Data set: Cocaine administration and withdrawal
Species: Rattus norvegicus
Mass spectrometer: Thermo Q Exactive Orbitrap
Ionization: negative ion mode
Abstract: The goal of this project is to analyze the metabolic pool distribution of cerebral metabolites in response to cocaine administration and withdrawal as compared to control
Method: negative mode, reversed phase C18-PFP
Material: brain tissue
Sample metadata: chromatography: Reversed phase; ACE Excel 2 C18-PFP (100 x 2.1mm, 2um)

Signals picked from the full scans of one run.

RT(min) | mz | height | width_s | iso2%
2.91 | 213.1 | 1.1e4 | 2 | -
2.91 | 957.1 | 9.6e3 | 2 | -
2.91 | 439.1 | 9.4e3 | 6 | -
2.91 | 390.2 | 8.7e3 | 2 | -
2.91 | 861.9 | 8.4e3 | 3 | -
2.91 | 443.3 | 8.3e3 | 3 | -
2.91 | 781.7 | 8.2e3 | 3 | -
2.91 | 364.1 | 8.2e3 | 5 | -
2.91 | 804.2 | 7.3e3 | 3 | -
2.91 | 808.0 | 7.0e3 | 3 | -
2.91 | 586.3 | 6.7e3 | 2 | -
2.91 | 861.2 | 6.4e3 | 5 | -
2.91 | 865.0 | 6.4e3 | 2 | -
2.91 | 856.0 | 6.3e3 | 4 | -
2.91 | 425.2 | 6.1e3 | 4 | -
2.91 | 870.4 | 5.8e3 | 5 | -
2.91 | 924.9 | 5.7e3 | 3 | -
2.91 | 869.0 | 5.7e3 | 4 | -
2.91 | 933.1 | 5.5e3 | 3 | -
2.91 | 981.2 | 5.4e3 | 4 | -
2.91 | 665.1 | 5.3e3 | 3 | -
2.91 | 877.0 | 5.3e3 | 2 | -
2.91 | 738.1 | 2.7e4 | 2 | 27
2.91 | 583.1 | 2.3e4 | 2 | -
2.91 | 446.0 | 2.0e4 | 2 | -
2.91 | 585.2 | 9.9e3 | 3 | -
2.91 | 956.6 | 8.4e3 | 4 | -
2.91 | 867.6 | 7.4e3 | 3 | -
2.91 | 467.2 | 6.7e3 | 4 | -
2.91 | 945.3 | 6.3e3 | 6 | -
2.91 | 909.0 | 6.2e3 | 4 | -
2.91 | 802.0 | 6.2e3 | 6 | -
2.91 | 896.0 | 5.7e3 | 2 | -
2.92 | 900.0 | 2.2e4 | 2 | 20
2.92 | 784.2 | 1.7e4 | 4 | -
2.92 | 989.5 | 7.7e3 | 2 | -
2.92 | 731.2 | 5.4e3 | 6 | -
2.93 | 733.9 | 1.4e4 | 3 | -
2.93 | 628.2 | 1.3e4 | 3 | -
2.93 | 338.3 | 1.3e4 | 2 | -
2.93 | 604.0 | 9.5e3 | 3 | -
2.93 | 990.0 | 6.8e3 | 3 | -
2.93 | 756.1 | 6.4e3 | 6 | -
2.93 | 992.8 | 6.3e3 | 4 | -
2.93 | 630.2 | 5.9e3 | 2 | -
2.94 | 744.2 | 2.5e4 | 4 | -
2.94 | 731.9 | 2.4e4 | 3 | -
2.94 | 747.2 | 1.9e4 | 4 | -
2.94 | 270.1 | 1.8e4 | 4 | -
2.94 | 719.0 | 9.6e3 | 3 | -
2.94 | 620.2 | 9.1e3 | 2 | -
2.94 | 193.1 | 8.8e3 | 3 | -
2.94 | 840.6 | 7.4e3 | 3 | -
2.95 | 381.9 | 2.1e4 | 4 | -
2.95 | 601.9 | 1.1e4 | 2 | -
2.95 | 788.0 | 5.8e3 | 2 | -
2.95 | 691.2 | 5.3e3 | 3 | -
2.95 | 769.0 | 5.2e3 | 4 | -
2.96 | 241.1 | 1.5e4 | 4 | -
2.96 | 458.1 | 9.2e3 | 5 | -
2.96 | 884.5 | 8.0e3 | 4 | -
2.96 | 559.4 | 7.4e3 | 2 | -
2.96 | 749.1 | 6.7e3 | 4 | -
2.96 | 782.7 | 6.7e3 | 4 | -
2.96 | 601.3 | 5.4e3 | 3 | -
2.97 | 765.0 | 1.0e4 | 3 | -
2.97 | 770.4 | 8.3e3 | 6 | -
2.97 | 767.1 | 8.0e3 | 2 | -
2.97 | 384.1 | 7.0e3 | 5 | -
2.97 | 781.1 | 5.9e3 | 3 | -
2.97 | 460.2 | 5.9e3 | 6 | -
2.97 | 781.5 | 8.1e3 | 5 | -
2.98 | 760.2 | 1.4e4 | 2 | -
2.98 | 758.2 | 8.8e3 | 2 | -
2.98 | 780.0 | 6.7e3 | 4 | -
2.99 | 759.2 | 8.3e3 | 3 | -
2.99 | 735.3 | 8.2e3 | 3 | -
2.99 | 642.4 | 6.9e3 | 3 | -
2.99 | 574.1 | 6.6e3 | 5 | -
2.99 | 849.8 | 5.4e3 | 3 | -
3.00 | 773.0 | 3.5e4 | 3 | -
3.00 | 287.0 | 1.9e4 | 2 | -
3.00 | 775.2 | 1.5e4 | 5 | -
3.00 | 271.2 | 1.4e4 | 2 | -
3.00 | 242.2 | 9.6e3 | 3 | -
3.00 | 421.0 | 7.4e3 | 2 | -
3.00 | 789.2 | 7.2e3 | 4 | -
3.00 | 816.2 | 5.8e3 | 5 | -
3.01 | 750.3 | 2.8e4 | 3 | -
3.01 | 377.2 | 2.2e4 | 2 | -
3.01 | 775.3 | 1.8e4 | 3 | -
3.01 | 397.2 | 1.2e4 | 3 | -
3.01 | 338.2 | 1.0e4 | 3 | -
3.01 | 979.7 | 1.0e4 | 2 | -
3.01 | 789.7 | 8.3e3 | 3 | -
3.01 | 603.1 | 7.6e3 | 2 | -
3.01 | 846.9 | 2.7e4 | 3 | 22
3.01 | 374.3 | 1.7e4 | 2 | -
3.01 | 903.8 | 1.6e4 | 3 | -
3.01 | 227.0 | 1.5e4 | 2 | -
3.01 | 870.3 | 5.7e3 | 3 | -
3.02 | 465.1 | 2.8e4 | 2 | 14
3.02 | 253.1 | 1.6e4 | 2 | -
3.02 | 847.3 | 1.2e4 | 5 | -
3.02 | 372.2 | 1.1e4 | 2 | -
3.02 | 493.2 | 7.9e3 | 3 | -
3.02 | 846.4 | 6.1e3 | 6 | -
3.02 | 915.5 | 5.6e3 | 4 | -
3.04 | 504.2 | 7.5e3 | 3 | -
3.04 | 762.9 | 6.8e3 | 3 | -
3.04 | 309.1 | 6.7e3 | 2 | -
3.04 | 507.3 | 5.9e3 | 4 | -
3.04 | 395.1 | 5.4e3 | 2 | -
3.05 | 373.1 | 1.5e4 | 3 | -
3.06 | 283.2 | 2.7e4 | 2 | 17
3.06 | 638.9 | 1.3e4 | 2 | -
3.06 | 737.9 | 8.3e3 | 5 | -
3.06 | 880.9 | 6.2e3 | 2 | -
3.06 | 281.2 | 6.0e3 | 2 | -
3.07 | 348.8 | 1.7e4 | 3 | -
3.07 | 224.1 | 1.3e4 | 2 | -
3.07 | 553.1 | 1.2e4 | 2 | -
3.07 | 473.2 | 9.4e3 | 2 | -
3.07 | 490.0 | 8.7e3 | 2 | -
3.07 | 819.1 | 7.2e3 | 3 | -
3.07 | 916.9 | 7.1e3 | 5 | -
3.07 | 305.2 | 6.9e3 | 3 | -
3.07 | 575.1 | 6.2e3 | 2 | -
3.07 | 287.2 | 5.8e3 | 2 | -
3.07 | 207.1 | 5.8e3 | 3 | -
3.08 | 560.0 | 1.1e4 | 3 | -
3.08 | 737.3 | 7.2e3 | 3 | -
3.09 | 494.2 | 8.1e3 | 2 | -
3.09 | 545.2 | 7.5e3 | 4 | -
3.09 | 667.4 | 5.6e3 | 4 | -
3.10 | 533.2 | 6.9e3 | 4 | -
3.10 | 641.4 | 5.4e3 | 1 | -
3.11 | 666.7 | 2.6e4 | 3 | -
3.11 | 889.1 | 1.2e4 | 3 | -
3.11 | 829.5 | 8.1e3 | 3 | -
3.11 | 677.3 | 6.4e3 | 1 | -
3.11 | 546.2 | 5.8e3 | 3 | -
3.11 | 228.1 | 3.3e4 | 2 | -
3.11 | 909.9 | 1.6e4 | 2 | -
3.11 | 432.3 | 6.0e3 | 2 | -
3.11 | 805.5 | 5.2e3 | 3 | -
3.12 | 619.4 | 3.4e4 | 5 | -
3.12 | 627.7 | 3.4e4 | 2 | -
3.12 | 998.7 | 3.3e4 | 3 | -
3.12 | 754.0 | 3.0e4 | 2 | -
3.12 | 789.9 | 2.9e4 | 2 | -
3.12 | 773.8 | 2.8e4 | 2 | -
3.12 | 775.8 | 2.5e4 | 2 | -
3.12 | 996.8 | 2.5e4 | 2 | -
3.12 | 787.8 | 2.3e4 | 2 | -
3.12 | 752.0 | 2.2e4 | 2 | -
3.12 | 630.8 | 1.7e4 | 3 | -
3.12 | 756.0 | 1.5e4 | 2 | -
3.12 | 666.4 | 1.4e4 | 3 | -
3.12 | 631.9 | 1.4e4 | 2 | -
3.12 | 229.1 | 1.3e4 | 2 | -
3.12 | 771.9 | 1.3e4 | 3 | -
3.12 | 792.0 | 1.3e4 | 4 | -
3.12 | 526.2 | 1.0e4 | 2 | -
3.12 | 326.0 | 1.0e4 | 4 | -
3.12 | 354.1 | 9.9e3 | 5 | -
3.12 | 225.2 | 9.4e3 | 4 | -
3.12 | 777.8 | 8.9e3 | 4 | -
3.12 | 385.1 | 8.1e3 | 3 | -
3.12 | 745.1 | 7.8e3 | 2 | -
3.12 | 422.1 | 7.2e3 | 5 | -
3.12 | 720.6 | 5.9e3 | 2 | -
3.12 | 413.3 | 5.4e3 | 12 | -
3.13 | 367.2 | 1.1e4 | 2 | -
3.13 | 527.0 | 8.5e3 | 4 | -
3.13 | 750.0 | 8.4e3 | 2 | -
3.13 | 994.8 | 7.9e3 | 1 | -
3.13 | 468.8 | 6.8e3 | 4 | -
3.13 | 415.2 | 6.6e3 | 6 | -
3.13 | 500.2 | 6.5e3 | 4 | -
3.13 | 368.2 | 6.0e3 | 4 | -
3.13 | 772.1 | 5.9e3 | 5 | -
3.13 | 900.9 | 5.8e3 | 3 | -
3.13 | 300.2 | 5.7e3 | 4 | -
3.13 | 362.1 | 5.7e3 | 4 | -
3.13 | 660.0 | 5.7e3 | 4 | -
3.13 | 703.0 | 5.6e3 | 5 | -
3.13 | 312.2 | 5.5e3 | 4 | -
3.13 | 760.5 | 5.3e3 | 3 | -
3.13 | 340.0 | 5.3e3 | 3 | -
3.14 | 632.9 | 1.9e4 | 3 | -
3.14 | 794.9 | 1.3e4 | 4 | -
3.14 | 793.0 | 1.3e4 | 4 | -
3.14 | 702.0 | 7.1e3 | 4 | -
3.14 | 562.3 | 6.5e3 | 3 | -
3.14 | 388.1 | 6.1e3 | 7 | -
3.14 | 424.2 | 5.6e3 | 6 | -
3.14 | 235.1 | 5.3e3 | 2 | -
3.14 | 525.0 | 5.3e3 | 4 | -
3.14 | 702.7 | 1.4e4 | 3 | -
